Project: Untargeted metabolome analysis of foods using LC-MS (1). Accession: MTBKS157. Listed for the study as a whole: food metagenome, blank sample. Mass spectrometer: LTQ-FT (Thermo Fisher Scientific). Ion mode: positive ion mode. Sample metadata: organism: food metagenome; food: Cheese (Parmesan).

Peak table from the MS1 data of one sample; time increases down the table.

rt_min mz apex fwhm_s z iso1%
38.18 494.613 9.3e5 18 - -
38.18 672.719 8.9e5 14 3 118
38.18 851.055 8.4e5 28 - -
38.18 865.207 8.1e5 27 - -
38.18 865.629 7.4e5 23 - -
38.18 662.154 7.0e5 37 - -
38.18 606.144 7.0e5 32 - -
38.18 757.052 7.0e5 27 2 131
38.18 850.911 7.0e5 23 - -
38.18 605.941 5.7e5 23 - -
38.18 865.772 5.6e5 31 - -
38.18 673.605 4.9e5 18 - -
38.18 744.420 4.5e5 32 - -
38.18 791.113 4.1e5 32 3 83
38.18 676.299 4.1e5 27 - -
38.18 574.497 3.7e5 28 - -
38.18 757.804 3.3e5 37 - -
38.18 626.267 2.6e5 18 - -
38.18 550.948 2.6e5 23 - -
38.18 689.598 2.2e5 18 - -
38.25 605.845 5.3e5 27 2 72
38.25 606.244 4.7e5 32 - -
38.25 676.204 3.2e5 44 - -
38.25 551.223 2.8e5 36 - -
38.25 551.132 2.5e5 23 - -
38.25 676.391 1.5e5 27 - -
38.33 678.382 5.9e5 36 - -
38.33 334.703 3.7e5 40 - -
38.33 690.381 3.0e5 27 - -
38.33 551.040 3.0e5 31 - -
38.33 660.376 2.7e5 27 - -
38.33 619.940 2.5e5 23 - -
38.33 787.557 2.1e5 23 - -
38.41 635.987 8.9e5 22 - -
38.41 666.283 8.7e5 22 - -
38.41 740.311 8.3e5 18 - -
38.41 726.555 8.2e5 18 - -
38.41 847.479 7.8e5 18 - -
38.41 754.100 7.6e5 22 - -
38.41 665.981 7.6e5 22 2 76
